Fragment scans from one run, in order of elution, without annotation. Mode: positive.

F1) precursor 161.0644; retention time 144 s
97.062: 11
131.051: 15
137.059: 13
139.055: 23
141.061: 14
142.063: 15
142.999: 12
143.104: 11
159.056: 13
161.065: 100

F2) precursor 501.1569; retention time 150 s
185.079: 14
186.086: 6
215.137: 9
259.073: 5
267.118: 5
275.086: 7
498.145: 16
498.655: 13
499.652: 7
501.158: 100

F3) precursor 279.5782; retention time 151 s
110.070: 24
128.988: 25
158.996: 29
185.081: 65
202.051: 26
223.061: 41
232.061: 38
259.063: 100
268.070: 70
269.073: 26

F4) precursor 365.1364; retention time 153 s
139.053: 9
155.079: 10
167.070: 17
226.959: 10
266.054: 10
305.171: 9
346.217: 9
355.164: 13
363.160: 12
365.138: 100

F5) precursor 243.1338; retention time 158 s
99.045: 44
99.084: 41
127.074: 41
143.999: 47
197.128: 100
207.137: 70
217.099: 45
227.064: 40
231.063: 41
243.137: 85

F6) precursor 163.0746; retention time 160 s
105.031: 56
106.039: 40
121.973: 36
131.040: 41
139.112: 39
139.982: 52
149.984: 36
152.056: 47
153.051: 42
163.078: 100

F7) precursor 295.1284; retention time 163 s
106.038: 8
139.051: 9
185.037: 9
211.070: 8
217.077: 12
226.043: 9
247.180: 9
277.117: 9
279.091: 11
295.128: 100

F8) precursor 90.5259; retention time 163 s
79.018: 38
79.519: 30
88.023: 100
88.525: 36
89.019: 31
90.526: 71

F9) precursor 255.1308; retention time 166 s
99.053: 9
111.080: 8
143.096: 9
164.977: 9
172.096: 31
173.101: 9
195.100: 100
196.109: 17
212.100: 13
255.131: 25

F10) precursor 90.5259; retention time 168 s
79.018: 85
87.005: 47
88.021: 100
88.121: 7

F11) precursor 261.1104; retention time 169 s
95.049: 21
144.002: 17
161.094: 16
171.016: 16
189.108: 21
209.157: 18
224.090: 18
237.070: 23
259.047: 17
261.110: 100

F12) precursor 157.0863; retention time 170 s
83.084: 100
88.862: 31
111.080: 54
112.991: 33
116.977: 26
132.054: 38
139.074: 38
143.007: 25
155.063: 24
157.088: 57

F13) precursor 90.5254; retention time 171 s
79.017: 34
88.025: 100

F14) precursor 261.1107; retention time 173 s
146.995: 10
149.131: 11
190.036: 11
207.136: 21
226.118: 10
233.073: 18
239.101: 9
243.087: 10
259.053: 11
261.112: 100

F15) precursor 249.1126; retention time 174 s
125.098: 10
142.064: 14
149.099: 13
159.083: 24
171.079: 13
179.071: 11
204.078: 15
205.084: 19
221.118: 18
249.113: 100

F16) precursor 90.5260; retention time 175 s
79.017: 96
80.268: 23
81.430: 6
88.024: 100
90.526: 42

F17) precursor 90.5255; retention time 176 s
79.019: 100
88.025: 77
88.087: 54

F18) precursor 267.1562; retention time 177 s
81.078: 8
141.093: 9
153.013: 8
159.081: 10
189.089: 9
209.111: 9
230.094: 10
241.200: 9
249.113: 49
267.157: 100

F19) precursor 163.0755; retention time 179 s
105.034: 54
109.100: 17
121.035: 18
123.079: 28
131.054: 18
139.982: 37
151.067: 32
153.024: 19
158.085: 16
163.078: 100

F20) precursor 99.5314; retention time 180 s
79.015: 45
82.014: 47
87.001: 77
88.007: 10
88.023: 48
97.029: 100
97.987: 31
98.017: 43

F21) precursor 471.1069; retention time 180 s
177.067: 23
191.083: 7
217.061: 9
261.108: 7
308.139: 7
325.142: 7
363.103: 10
435.160: 7
451.267: 8
471.106: 100

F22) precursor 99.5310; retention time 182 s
82.016: 93
83.047: 74
88.028: 67
97.952: 39
98.023: 100

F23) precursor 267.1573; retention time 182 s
101.059: 23
151.038: 32
161.099: 19
172.094: 29
186.112: 55
203.066: 20
210.147: 19
249.112: 93
250.119: 32
267.156: 100

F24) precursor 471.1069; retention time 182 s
151.072: 15
177.064: 30
217.062: 18
268.112: 21
325.145: 32
363.109: 22
371.117: 15
433.153: 20
451.180: 20
471.107: 100

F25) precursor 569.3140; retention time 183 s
129.101: 4
278.082: 3
307.146: 11
337.106: 4
343.201: 3
361.167: 4
365.139: 3
430.269: 3
458.156: 4
569.314: 100

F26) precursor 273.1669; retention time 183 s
91.053: 9
141.066: 10
195.032: 10
204.092: 11
225.128: 10
226.053: 18
260.079: 11
263.068: 11
267.171: 11
273.167: 100

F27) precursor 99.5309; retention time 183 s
79.015: 13
86.977: 57
91.019: 46
92.885: 46
97.028: 100

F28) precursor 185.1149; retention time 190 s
101.057: 27
101.957: 24
143.058: 40
143.996: 35
157.026: 27
162.006: 32
163.114: 37
166.082: 33
167.930: 23
185.114: 100

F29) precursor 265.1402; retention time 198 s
139.108: 13
163.112: 10
167.106: 9
171.908: 8
190.059: 10
205.085: 17
209.116: 20
244.113: 8
249.143: 13
265.141: 100

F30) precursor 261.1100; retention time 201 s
110.106: 70
183.144: 73
190.091: 71
195.066: 63
197.092: 68
197.171: 67
209.121: 68
221.044: 65
225.149: 100
241.131: 74

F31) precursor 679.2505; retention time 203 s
291.137: 13
335.181: 12
337.105: 100
338.110: 13
365.136: 100
366.140: 31
367.208: 12
391.204: 17
479.080: 12
615.163: 12

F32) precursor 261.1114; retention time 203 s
123.085: 16
146.042: 13
156.046: 14
162.099: 13
179.114: 12
219.936: 18
224.066: 13
225.112: 12
237.046: 13
261.113: 100

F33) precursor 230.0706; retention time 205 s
105.034: 25
106.036: 9
145.017: 8
149.061: 13
160.992: 23
163.033: 7
179.002: 20
197.013: 8
211.081: 11
230.069: 100

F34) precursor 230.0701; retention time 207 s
105.033: 90
106.041: 35
149.063: 30
160.990: 49
179.000: 63
195.139: 68
211.061: 36
213.148: 27
215.029: 26
230.070: 100

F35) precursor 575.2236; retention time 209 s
233.080: 10
261.107: 4
269.045: 4
337.104: 5
365.137: 100
366.139: 34
366.196: 4
367.136: 6
451.258: 5
573.127: 4

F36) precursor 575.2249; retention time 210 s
183.098: 7
213.121: 9
233.077: 12
263.129: 10
337.105: 14
365.138: 100
366.139: 37
367.215: 8
386.087: 8
530.143: 8

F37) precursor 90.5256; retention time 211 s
79.018: 96
81.521: 26
85.522: 32
88.022: 100
88.330: 7
88.523: 31
90.524: 34

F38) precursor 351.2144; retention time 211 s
86.098: 11
148.069: 12
181.102: 11
239.055: 10
332.231: 11
333.045: 14
333.196: 20
349.165: 12
349.203: 16
351.214: 100

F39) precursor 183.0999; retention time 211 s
97.995: 43
99.084: 41
106.073: 40
141.958: 65
160.055: 74
163.083: 42
164.080: 67
167.106: 100
171.025: 45
183.099: 89

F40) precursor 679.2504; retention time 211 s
173.052: 11
225.043: 12
335.188: 12
337.104: 47
337.199: 12
338.115: 24
365.136: 100
365.194: 11
366.141: 34
367.215: 29

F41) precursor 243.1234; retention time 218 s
90.058: 55
121.068: 64
151.109: 59
162.082: 55
163.116: 52
178.062: 83
199.102: 54
207.101: 63
225.115: 65
225.150: 100

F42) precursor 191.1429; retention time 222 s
130.054: 71
133.100: 82
134.990: 85
149.944: 66
149.964: 74
167.979: 100
168.980: 83
183.055: 67
185.067: 97
191.146: 69

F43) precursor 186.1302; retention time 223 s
107.087: 55
143.997: 56
145.103: 94
163.002: 53
163.118: 100
175.094: 49
176.025: 50
180.017: 67
181.128: 56
186.130: 68

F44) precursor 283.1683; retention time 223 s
107.051: 69
189.130: 100
191.106: 37
209.194: 40
250.854: 41
254.098: 47
259.098: 42
261.175: 40
264.211: 41
265.195: 46

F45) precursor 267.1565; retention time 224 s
101.064: 21
111.082: 25
185.114: 27
191.144: 23
210.135: 25
223.102: 22
230.103: 26
239.169: 22
251.191: 22
267.157: 100

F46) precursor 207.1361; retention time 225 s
86.895: 50
98.011: 44
105.070: 50
133.105: 42
135.085: 40
137.096: 99
159.066: 39
177.045: 47
191.138: 57
207.135: 100

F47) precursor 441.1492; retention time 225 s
133.123: 46
146.097: 45
163.073: 46
188.105: 46
221.141: 45
233.074: 75
233.168: 50
378.263: 49
432.903: 47
441.146: 100

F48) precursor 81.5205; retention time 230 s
79.017: 100

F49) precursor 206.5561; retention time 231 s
105.030: 100
114.952: 80
119.001: 79
152.039: 72
160.043: 75
165.110: 85
169.063: 97
176.080: 72
190.066: 86
195.096: 72

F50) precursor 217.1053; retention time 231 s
99.045: 42
105.033: 71
109.065: 40
141.042: 43
179.008: 43
186.085: 40
195.046: 57
201.140: 43
205.102: 40
217.104: 100

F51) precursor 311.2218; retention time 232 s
107.087: 54
125.100: 57
155.107: 100
169.126: 49
189.128: 37
211.064: 53
211.168: 86
293.211: 50
309.228: 36
311.223: 50

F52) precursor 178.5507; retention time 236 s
87.001: 37
97.991: 31
133.034: 31
143.048: 66
144.021: 32
144.119: 34
146.063: 31
158.040: 55
167.041: 100
176.048: 59

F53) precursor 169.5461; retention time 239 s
91.054: 21
97.977: 11
104.935: 16
127.062: 11
139.058: 11
149.033: 16
158.038: 48
167.042: 100
167.981: 11
168.041: 19

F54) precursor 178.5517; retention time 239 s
102.017: 28
105.031: 25
118.038: 26
135.115: 30
143.997: 24
157.096: 26
166.057: 25
167.042: 100
170.073: 25
175.027: 32

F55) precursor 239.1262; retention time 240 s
105.029: 31
117.093: 31
161.869: 21
163.076: 69
164.082: 23
190.815: 21
208.108: 21
229.084: 22
237.058: 31
239.125: 100

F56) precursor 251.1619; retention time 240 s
113.096: 20
123.085: 29
159.824: 21
215.057: 22
221.109: 22
229.071: 20
231.126: 25
233.156: 37
238.081: 21
251.161: 100

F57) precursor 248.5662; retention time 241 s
164.016: 81
201.045: 63
203.097: 78
218.136: 59
225.079: 65
228.099: 85
237.059: 100
239.153: 65
243.108: 87
246.070: 75

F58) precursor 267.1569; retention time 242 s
91.053: 19
97.068: 19
105.034: 39
144.914: 20
147.069: 19
153.099: 20
203.020: 24
209.114: 27
228.086: 24
267.157: 100

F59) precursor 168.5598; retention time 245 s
105.032: 81
116.006: 54
119.018: 48
135.030: 45
146.057: 51
149.029: 44
157.047: 47
158.040: 46
166.080: 54
167.042: 100

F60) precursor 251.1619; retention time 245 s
99.080: 27
125.095: 27
127.040: 27
130.967: 26
149.128: 27
181.094: 29
209.064: 27
222.115: 35
232.122: 32
251.159: 100

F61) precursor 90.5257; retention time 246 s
79.020: 51
79.447: 20
80.015: 57
81.519: 49
82.539: 18
83.125: 4
88.023: 100
88.384: 12
90.524: 56

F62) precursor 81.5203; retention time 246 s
79.017: 100
79.080: 6
80.018: 20

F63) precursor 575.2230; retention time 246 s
257.121: 6
259.097: 9
261.109: 58
262.115: 6
337.103: 100
338.108: 16
349.198: 7
365.132: 16
366.140: 8
421.753: 6

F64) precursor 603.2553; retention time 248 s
158.069: 3
160.997: 3
261.110: 21
261.192: 3
262.128: 5
360.202: 3
363.177: 6
365.136: 100
366.138: 24
367.136: 4

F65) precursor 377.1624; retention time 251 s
149.061: 8
150.889: 6
160.991: 13
179.002: 8
257.100: 9
258.101: 100
259.103: 11
277.073: 6
295.093: 14
313.092: 7

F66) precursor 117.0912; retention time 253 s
75.042: 55
117.089: 100

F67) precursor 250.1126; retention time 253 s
105.034: 37
155.007: 15
188.101: 16
189.090: 24
189.136: 16
201.085: 16
219.071: 16
221.066: 17
239.072: 18
250.113: 100

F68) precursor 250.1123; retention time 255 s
95.086: 22
131.060: 20
159.051: 23
170.890: 24
183.136: 21
189.091: 20
201.073: 24
221.121: 29
230.076: 25
250.114: 100

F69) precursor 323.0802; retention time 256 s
160.992: 32
165.095: 27
179.001: 44
205.165: 28
245.106: 38
277.074: 43
295.081: 59
304.187: 32
313.095: 36
323.079: 100

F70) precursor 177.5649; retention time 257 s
83.052: 27
105.033: 100
112.989: 43
133.105: 33
136.074: 31
137.075: 38
137.987: 28
158.838: 32
159.019: 28
173.051: 40

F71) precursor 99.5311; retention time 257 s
90.012: 84
97.010: 86
97.027: 100

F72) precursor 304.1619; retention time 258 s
137.062: 45
163.084: 42
166.062: 43
192.098: 52
215.087: 43
219.095: 78
229.078: 77
292.046: 43
295.157: 100
304.163: 74

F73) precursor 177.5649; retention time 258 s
95.088: 79
105.032: 79
106.036: 73
131.003: 76
136.039: 66
140.085: 88
141.016: 67
155.022: 92
163.088: 100
169.019: 85

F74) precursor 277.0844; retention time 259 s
143.104: 35
147.079: 37
176.051: 35
179.064: 35
197.014: 41
213.919: 36
267.132: 35
268.126: 35
275.089: 51
277.087: 100

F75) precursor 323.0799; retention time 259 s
175.142: 40
179.003: 65
197.010: 91
198.104: 45
214.095: 41
215.029: 43
234.101: 41
295.088: 42
305.186: 69
323.080: 100

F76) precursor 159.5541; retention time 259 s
97.064: 35
99.086: 33
100.029: 31
105.031: 100
124.989: 28
134.993: 44
140.985: 34
141.087: 27
148.045: 37
157.051: 31

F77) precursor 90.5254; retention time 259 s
79.018: 17
79.514: 15
79.585: 9
79.601: 3
80.517: 21
87.261: 11
88.023: 100
88.177: 17

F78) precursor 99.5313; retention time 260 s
79.013: 11
79.089: 14
88.023: 100
91.024: 33
97.029: 78

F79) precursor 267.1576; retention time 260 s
137.096: 19
182.091: 21
195.110: 18
195.135: 20
221.076: 18
223.088: 24
226.106: 17
258.136: 17
265.147: 17
267.156: 100

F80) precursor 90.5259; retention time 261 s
79.015: 78
88.023: 100
88.071: 10

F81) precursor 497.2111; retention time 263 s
133.104: 6
142.064: 4
245.190: 4
258.152: 4
259.094: 72
259.129: 4
260.097: 13
261.109: 100
262.111: 13
437.172: 5

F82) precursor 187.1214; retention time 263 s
133.103: 79
146.034: 48
146.973: 49
159.094: 49
163.035: 49
163.114: 49
168.023: 51
169.120: 71
181.126: 87
187.118: 100

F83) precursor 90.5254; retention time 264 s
79.017: 100
79.569: 36
80.348: 18
88.021: 88
88.525: 94
90.526: 86

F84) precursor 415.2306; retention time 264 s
109.104: 40
125.096: 67
132.013: 49
171.105: 38
191.063: 39
235.137: 50
261.106: 100
296.169: 41
319.233: 39
415.234: 40

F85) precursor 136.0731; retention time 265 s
119.951: 27
126.051: 42
126.136: 6
133.058: 38
136.073: 100

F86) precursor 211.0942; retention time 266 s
105.036: 50
130.084: 38
149.060: 100
152.115: 19
155.040: 19
162.003: 20
171.104: 21
178.086: 19
199.099: 21
209.068: 22

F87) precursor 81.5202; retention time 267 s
79.017: 100

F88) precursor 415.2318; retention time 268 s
151.099: 31
175.111: 59
221.109: 35
227.133: 38
318.158: 31
351.076: 31
362.159: 31
379.250: 57
397.234: 31
415.234: 100

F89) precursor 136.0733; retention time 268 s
88.024: 11
104.031: 36
105.033: 19
106.036: 29
109.063: 21
109.102: 32
126.042: 33
136.074: 100

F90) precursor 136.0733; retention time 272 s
103.871: 2
124.051: 21
125.056: 21
133.055: 27
134.059: 26
136.076: 100

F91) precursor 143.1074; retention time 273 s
84.962: 100
97.099: 60
97.988: 50
103.028: 52
125.096: 30
125.992: 46
137.966: 38
140.005: 26

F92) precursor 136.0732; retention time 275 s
107.091: 23
112.031: 16
114.109: 2
115.046: 23
120.055: 15
124.055: 14
133.052: 17
136.073: 100

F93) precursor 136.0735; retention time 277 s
94.065: 9
116.010: 13
133.000: 10
136.073: 100

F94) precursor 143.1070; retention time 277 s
84.960: 24
85.063: 29
91.055: 51
101.951: 32
102.063: 52
107.110: 25
125.094: 47
125.988: 65
143.108: 100

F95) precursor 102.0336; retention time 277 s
79.017: 51
80.998: 7
82.023: 13
84.968: 5
88.023: 100
88.997: 11
91.004: 12
91.027: 21
97.030: 13
100.031: 13

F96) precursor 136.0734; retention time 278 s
97.995: 19
110.881: 8
136.074: 100

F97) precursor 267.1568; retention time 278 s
109.100: 32
127.004: 34
151.075: 30
161.058: 37
231.142: 31
243.031: 32
243.108: 31
246.115: 33
251.194: 30
267.154: 100

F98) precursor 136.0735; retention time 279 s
97.989: 28
109.098: 22
136.075: 100

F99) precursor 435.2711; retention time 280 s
251.077: 27
261.125: 19
351.229: 19
363.121: 22
416.237: 20
417.120: 20
417.252: 20
433.233: 21
433.263: 42
435.269: 100

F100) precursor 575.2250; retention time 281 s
119.085: 12
183.141: 11
190.097: 11
216.901: 11
261.111: 57
337.104: 100
338.114: 35
338.146: 12
365.134: 29
534.129: 12

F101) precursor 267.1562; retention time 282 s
144.066: 21
167.112: 22
180.055: 25
193.058: 23
194.159: 20
207.180: 23
226.112: 20
250.143: 25
251.204: 36
267.156: 100

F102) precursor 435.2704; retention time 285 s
137.101: 16
155.105: 23
217.071: 17
245.148: 17
312.140: 17
376.227: 17
386.143: 16
433.252: 18
433.294: 23
435.271: 100

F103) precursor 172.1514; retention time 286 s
99.039: 13
100.076: 14
128.108: 13
131.933: 12
140.005: 12
156.138: 20
168.139: 11
170.052: 12
170.153: 17
172.151: 100

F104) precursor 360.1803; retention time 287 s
105.035: 20
123.080: 15
163.076: 100
164.079: 54
165.080: 12
217.086: 16
225.120: 17
331.216: 13
340.174: 16
354.138: 13

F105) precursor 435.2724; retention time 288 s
88.901: 18
98.103: 21
105.068: 18
240.227: 18
311.144: 19
363.120: 22
404.169: 18
419.260: 19
433.218: 18
435.273: 100

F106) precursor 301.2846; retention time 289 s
153.097: 39
163.070: 45
170.083: 39
175.100: 39
182.015: 38
221.132: 40
240.233: 100
241.235: 69
292.127: 43
301.283: 94

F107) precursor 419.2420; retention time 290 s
227.130: 41
265.114: 39
315.055: 48
369.686: 43
371.194: 53
374.099: 41
399.233: 52
417.222: 62
417.260: 61
419.239: 100

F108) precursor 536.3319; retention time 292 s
104.107: 64
184.072: 65
237.070: 33
316.164: 31
337.102: 35
477.280: 31
518.326: 53
519.326: 52
534.317: 65
536.326: 100

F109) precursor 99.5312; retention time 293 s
88.021: 61
97.024: 100
97.991: 44

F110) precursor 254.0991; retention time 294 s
87.044: 65
111.084: 62
163.076: 100
172.093: 61
173.133: 49
192.097: 50
195.108: 54
215.054: 60
230.118: 58
239.131: 76

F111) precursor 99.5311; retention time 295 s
79.015: 100
88.024: 67
89.017: 54
97.025: 57
97.997: 33

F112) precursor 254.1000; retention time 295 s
97.993: 58
135.104: 50
163.077: 82
172.098: 74
186.064: 55
217.118: 55
223.052: 51
230.106: 55
241.076: 48
254.102: 100

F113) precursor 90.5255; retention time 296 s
77.013: 10
79.019: 19
84.960: 7
86.058: 11
88.023: 100
88.115: 5

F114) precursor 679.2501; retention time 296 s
191.137: 7
335.220: 9
337.105: 28
338.105: 7
365.137: 100
366.144: 23
369.182: 6
586.711: 6
677.350: 7
677.390: 6

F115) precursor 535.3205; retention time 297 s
104.109: 69
117.087: 50
184.072: 100
193.096: 49
262.054: 50
337.173: 52
347.209: 50
418.233: 54
427.201: 50
518.347: 55

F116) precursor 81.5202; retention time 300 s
79.017: 100
81.521: 94

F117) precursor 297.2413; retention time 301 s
137.136: 58
163.070: 56
163.101: 54
189.108: 83
201.107: 52
261.223: 100
278.181: 60
279.230: 68
280.264: 73
288.684: 57

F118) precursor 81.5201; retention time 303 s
78.942: 42
79.018: 100
79.101: 21

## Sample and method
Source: Homo sapiens
Acquired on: maXis (Bruker Daltonics maXis series)
Preparation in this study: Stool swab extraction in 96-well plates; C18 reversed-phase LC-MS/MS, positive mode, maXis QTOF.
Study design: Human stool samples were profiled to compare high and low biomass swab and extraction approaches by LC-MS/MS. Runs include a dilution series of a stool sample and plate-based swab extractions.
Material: human stool
Title: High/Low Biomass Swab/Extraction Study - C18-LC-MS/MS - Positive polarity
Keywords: HighBiomass, LowBiomass
Repository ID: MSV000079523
